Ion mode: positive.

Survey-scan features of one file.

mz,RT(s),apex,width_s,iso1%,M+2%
405.171,164,1.5e4,2,15,-
681.673,164,8.6e3,2,113,-
521.243,164,5.1e3,1,-,-
512.260,164,4.9e3,2,-,-
736.162,164,7.4e3,2,-,-
735.965,164,6.8e3,2,-,-
736.364,164,5.9e3,2,-,-
218.974,164,4.6e3,7,-,-
478.240,165,7.3e3,2,52,-
478.488,165,6.6e3,2,-,-
538.784,165,1.4e4,2,-,-
255.942,165,1.3e4,5,-,-
432.278,165,3.4e4,2,15,-
437.235,165,3.2e4,2,16,-
538.531,165,1.2e4,2,83,-
456.229,165,1.2e4,2,-,-
455.977,165,1.0e4,2,54,-
364.987,165,8.9e3,2,-,-
415.252,165,8.7e3,2,-,-
431.227,165,4.8e3,2,-,-
300.199,166,2.1e4,3,35,-
365.182,166,7.6e3,3,-,-
365.385,166,6.1e3,2,-,-
556.298,166,5.3e3,2,74,-
263.138,166,4.9e3,2,-,-
360.237,166,4.9e3,2,-,-
343.128,166,8.9e3,2,-,-
397.227,167,2.5e4,2,42,-
248.223,167,1.4e4,3,-,-
911.950,167,5.2e3,2,94,-
441.788,167,1.2e4,2,48,-
882.565,167,4.9e3,2,55,-
231.907,167,6.1e3,5,-,-
328.220,167,4.6e3,3,-,-
255.945,168,1.3e4,9,-,-
272.933,168,8.6e3,30,-,-
257.975,168,5.6e3,9,-,-
555.363,168,4.8e3,2,-,-
578.303,169,5.0e3,2,91,-
476.305,170,2.7e4,2,18,-
481.260,170,2.0e4,2,18,-
629.638,170,6.0e3,3,98,-
461.199,171,2.3e4,2,17,-
307.483,171,1.2e4,3,-,-
431.995,171,5.5e3,3,21,-
218.977,171,4.3e3,4,-,-
433.940,172,1.5e4,2,55,-
439.156,172,1.7e4,2,20,-
434.190,172,1.3e4,3,27,-
578.252,172,1.1e4,2,92,-
847.895,172,6.8e3,2,84,-
185.022,172,6.0e3,3,-,-
469.750,172,5.0e3,2,-,-
434.194,172,1.0e4,2,33,-
474.914,172,5.2e3,2,-,-
469.501,172,5.2e3,3,56,-
523.936,173,3.8e4,2,92,-
393.954,173,9.6e3,2,-,-
402.939,173,6.8e3,2,-,-
536.581,173,6.0e3,2,86,-
785.387,173,5.4e3,2,80,-
520.802,173,1.7e4,2,55,-
402.692,173,7.2e3,2,-,-
407.709,174,8.5e3,2,-,-
542.939,174,4.5e3,2,93,-
520.332,175,2.1e4,2,-,-
215.092,175,5.3e3,82,-,-
439.153,176,4.4e3,2,-,-
304.211,176,4.4e3,2,-,-
231.907,176,6.5e3,10,-,-
448.213,177,1.0e4,2,71,-
564.358,178,1.5e4,2,23,-
569.312,178,8.8e3,1,-,-
459.480,179,1.4e4,2,-,-
459.230,179,1.2e4,2,70,-
611.970,179,5.8e3,2,98,-
265.223,180,2.2e4,2,-,-
183.184,180,1.3e4,2,14,-
118.122,180,6.9e3,37,-,-
783.357,181,5.2e3,3,-,-
88.953,181,2.5e4,2,-,-
198.940,181,1.8e4,2,-,-
318.878,181,1.3e4,3,-,-
188.918,181,1.0e4,1,-,-
231.908,181,9.9e3,5,-,-
120.081,181,9.7e3,2,-,-
100.112,181,8.5e3,1,-,-
280.094,181,5.2e3,2,-,-
77.039,181,4.5e3,2,-,-
167.013,181,1.7e4,122,-,-
272.936,181,8.7e3,2,-,-
90.526,181,4.5e3,102,-,-
218.974,181,4.4e3,5,-,-
255.945,182,1.4e4,9,-,-
179.063,182,7.6e3,2,-,-
613.340,182,5.6e3,2,-,-
608.386,182,1.1e4,2,28,-
226.105,182,7.6e3,3,-,-
283.096,183,1.1e4,2,-,-
301.107,183,5.4e3,2,-,-
204.121,183,4.8e3,2,-,-
463.213,183,6.7e3,2,-,-
218.977,184,4.7e3,2,-,-
481.234,185,1.5e4,2,84,-
481.908,185,4.5e3,2,-,-
556.989,185,7.4e3,2,83,-
236.999,185,5.7e3,27,-,-
272.933,185,8.1e3,4,-,-
652.407,185,6.6e3,2,36,-
126.991,185,5.0e3,20,-,-
336.166,186,3.8e4,2,18,-
218.974,186,4.3e3,7,-,-
231.904,186,5.9e3,3,-,-
243.206,187,1.7e4,2,15,-
463.214,187,8.8e3,2,23,-
273.955,187,5.3e3,16,-,-
470.761,187,3.5e4,2,48,-
326.826,187,5.2e3,1,56,-
257.979,187,4.8e3,3,-,-
236.999,188,5.3e3,11,-,-
255.942,188,1.3e4,3,-,-
273.166,189,1.5e4,3,13,-
272.933,189,8.1e3,7,-,-
713.421,189,9.4e3,2,-,-
713.685,189,7.3e3,2,120,-
357.215,189,5.3e3,2,-,-
229.142,189,1.7e4,3,14,-
419.187,189,1.1e4,2,18,-
217.107,190,8.2e3,4,-,-
394.195,190,4.6e3,2,-,-
184.002,190,1.4e4,220,-,-
255.945,190,1.4e4,92,-,-
182.434,190,7.7e3,2,-,-
167.548,190,4.9e3,114,-,-
241.105,191,2.0e4,2,-,-
527.946,191,4.5e3,3,111,-
192.102,191,1.1e4,2,-,-
120.080,191,1.1e4,2,-,-
147.537,191,7.0e3,2,-,-
138.530,191,5.5e3,2,-,-
260.086,191,5.5e3,2,-,-
317.081,191,4.7e3,2,-,-
188.068,193,5.0e3,4,-,-
271.114,193,6.2e3,3,-,-
188.071,193,4.9e3,3,-,-
257.979,193,4.5e3,6,-,-
126.990,193,4.7e3,39,-,-
147.035,193,4.7e3,212,-,-
257.975,194,4.8e3,3,-,-
560.971,194,6.6e3,2,71,-
645.594,195,9.2e3,2,40,-
645.345,195,6.8e3,2,102,-
626.836,195,4.4e3,2,-,-
174.127,195,6.9e3,2,-,-
232.169,196,1.0e4,2,-,-
259.199,196,2.3e4,3,14,-
203.063,196,1.2e4,4,-,-
666.345,196,5.8e3,2,60,-
151.035,197,5.6e3,62,-,-
272.933,197,8.2e3,14,-,-
256.168,197,4.7e3,2,-,-
299.108,198,1.6e4,2,13,-
819.048,199,3.3e4,4,-,-
914.158,199,4.5e3,4,-,-
745.230,199,4.4e3,2,-,-
819.152,199,3.6e4,3,-,-
744.774,199,3.4e4,3,-,-
909.947,199,2.3e4,3,-,-
909.831,199,1.9e4,4,109,-
910.279,199,1.4e4,4,-,-
910.389,199,9.4e3,4,-,-
819.651,199,5.2e3,4,-,-
744.683,199,3.3e4,4,-,-
744.865,199,2.7e4,4,-,-
910.057,199,2.2e4,4,-,-
819.352,199,2.1e4,4,-,-
909.936,199,2.1e4,4,-,-
682.709,199,1.6e4,2,-,-
745.048,199,1.3e4,4,-,-
285.131,199,1.2e4,2,12,-
822.945,199,5.2e3,4,-,-
683.045,199,5.1e3,4,-,-
247.083,200,8.9e3,3,-,-
705.310,200,2.5e4,3,-,-
705.146,200,2.4e4,3,-,-
705.474,200,1.1e4,3,-,-
231.904,200,5.8e3,3,-,-
705.646,200,4.9e3,3,-,-
651.214,200,7.0e3,5,-,-
247.086,200,6.9e3,3,-,-
361.137,200,6.5e3,3,-,-
651.059,201,9.8e3,4,-,-
651.132,201,9.5e3,3,-,-
279.096,201,7.9e3,2,-,-
240.150,201,2.2e4,2,15,-
769.421,201,1.9e4,2,-,-
772.694,201,4.5e3,4,-,-
846.168,201,1.9e4,5,-,-
536.280,201,1.7e4,2,52,-
231.907,201,6.1e3,3,-,-
